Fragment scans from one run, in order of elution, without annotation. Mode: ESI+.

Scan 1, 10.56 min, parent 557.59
{"moz": [557.60, 226.59, 180.76, 158.71, 216.58, 260.73, 472.67, 332.84, 500.59, 448.57, 270.56, 428.69, 447.52, 181.75, 557.37, 192.82, 312.73, 427.38, 487.63, 554.52, 181.79, 208.70], "I": [100, 56, 54, 44, 42, 35, 34, 33, 31, 30, 28, 27, 27, 26, 26, 26, 26, 25, 25, 25, 24, 24]}

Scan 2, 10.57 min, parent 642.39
{"moz": [574.50, 575.51, 640.52, 639.52, 642.49, 642.44, 243.55, 640.49, 642.57, 638.47, 642.56, 576.51, 463.56, 642.30, 639.57, 158.74, 272.70, 640.40, 254.71, 572.60, 388.61, 567.87], "I": [100, 52, 33, 23, 16, 16, 15, 14, 12, 12, 11, 10, 10, 10, 10, 10, 9, 9, 9, 9, 9, 8]}

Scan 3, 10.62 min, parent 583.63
{"moz": [310.80, 282.81, 583.62, 311.80, 226.59, 474.55, 581.64, 59.27, 404.66, 579.94, 580.51, 222.64, 208.80, 235.73, 187.29, 329.68, 183.83, 122.89, 262.74, 174.75, 312.80, 362.59], "I": [100, 35, 32, 31, 18, 17, 17, 16, 14, 14, 14, 14, 13, 13, 13, 13, 13, 12, 12, 12, 12, 12]}

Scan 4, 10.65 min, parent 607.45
{"moz": [607.44, 282.81, 550.59, 188.75, 197.29, 605.51, 607.53, 558.26, 239.19, 603.53, 604.57, 491.57, 252.56, 524.49, 605.33, 282.84, 380.68, 462.63, 603.42, 66.51, 200.64, 302.81], "I": [100, 23, 22, 21, 21, 20, 20, 20, 20, 19, 19, 19, 18, 18, 18, 18, 18, 18, 18, 17, 17, 17]}

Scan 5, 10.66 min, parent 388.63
{"moz": [388.63, 388.67, 386.60, 388.31, 150.80, 283.66, 317.68, 204.80, 295.85, 329.69, 388.87, 384.94, 282.56, 108.90, 386.71, 354.60, 388.75, 388.98, 290.65, 116.84], "I": [100, 47, 40, 33, 31, 27, 23, 23, 21, 18, 18, 17, 17, 12, 12, 8, 8, 8, 7, 3]}

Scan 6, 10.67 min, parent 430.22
{"moz": [226.59, 158.71, 428.61, 146.57, 427.55, 164.83, 160.71, 372.71, 386.65, 228.59, 428.57, 199.67, 414.61, 179.29, 207.55, 430.57, 172.80, 428.69, 227.59, 168.78, 318.70, 342.71], "I": [100, 83, 45, 34, 33, 32, 28, 28, 28, 26, 25, 24, 24, 23, 23, 22, 21, 20, 19, 18, 18, 17]}

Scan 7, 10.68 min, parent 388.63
{"moz": [388.63, 386.65, 157.90, 346.70, 354.43, 198.83, 388.41, 219.50, 331.68, 346.62, 386.70, 148.78, 330.67, 386.61, 386.58, 148.76, 343.74, 328.61, 388.67, 161.42, 385.67, 249.71], "I": [100, 32, 31, 30, 30, 28, 28, 27, 27, 27, 26, 25, 25, 24, 23, 22, 21, 21, 21, 20, 20, 17]}

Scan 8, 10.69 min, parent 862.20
{"moz": [862.20, 860.19, 859.40, 270.57, 529.62, 158.71, 378.72, 657.09, 857.24, 316.70, 776.09, 342.61, 632.36, 63.40, 858.36, 256.68, 538.38, 642.59, 292.68, 616.57, 724.36, 310.62], "I": [100, 51, 20, 20, 20, 19, 18, 18, 18, 17, 17, 16, 16, 16, 16, 15, 15, 15, 15, 15, 15, 14]}

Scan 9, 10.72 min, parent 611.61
{"moz": [611.61, 310.79, 282.81, 283.81, 360.70, 78.95, 481.37, 609.38, 478.50, 310.82, 236.73, 611.43, 256.74, 488.65, 141.87, 296.65, 403.55, 544.61, 611.56, 134.78, 394.70, 593.51], "I": [100, 70, 43, 28, 24, 22, 22, 21, 21, 20, 19, 18, 18, 18, 17, 17, 17, 17, 17, 17, 17, 16]}

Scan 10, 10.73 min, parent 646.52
{"moz": [646.52, 644.49, 643.50, 574.52, 642.47, 644.45, 643.54, 280.78, 267.80, 544.54, 306.73, 330.67, 217.82, 226.59, 236.72, 424.90, 360.72, 486.64, 529.42, 592.18, 643.59, 346.59], "I": [100, 46, 42, 38, 34, 33, 30, 29, 29, 28, 27, 27, 26, 26, 26, 24, 24, 24, 23, 23, 23, 23]}

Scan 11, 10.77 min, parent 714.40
{"moz": [646.52, 226.59, 243.55, 556.61, 647.52, 280.70, 711.45, 162.89, 555.63, 712.41, 556.65, 325.78, 438.44, 712.30, 158.71, 321.69, 334.75, 338.75, 648.52, 668.47, 710.37, 57.85], "I": [100, 49, 39, 33, 33, 32, 27, 27, 26, 26, 24, 24, 23, 22, 21, 21, 21, 21, 21, 21, 21, 20]}

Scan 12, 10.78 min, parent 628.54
{"moz": [628.54, 626.53, 625.51, 626.40, 282.81, 624.52, 624.59, 458.50, 218.57, 556.62, 625.26, 628.48, 110.56, 148.89, 226.60, 426.42, 140.91, 466.63, 570.58, 572.56, 328.66, 561.93], "I": [100, 59, 50, 50, 48, 43, 37, 36, 36, 35, 34, 34, 32, 32, 32, 31, 31, 31, 30, 30, 29, 29]}

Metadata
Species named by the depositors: Bryozoans and Tunicates
Mass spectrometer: maXis
Preparation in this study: Extracted with ethyl acetate and methanol; UPLC-MS/MS on a Bruker maXis qTOF.
Study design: Benthic interaction samples (mostly bryozoans and tunicates) were collected from ARMS plates in Moorea.
This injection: method: UPLC-MS/MS qTOF maXis; extract: ethyl acetate and methanol; setting: ARMS plates, Moorea, Pacific Ocean
Dataset: Moorea Interactions 2014 UPLC-MS/MS qTOF Maxis
Tags: Test complete submission
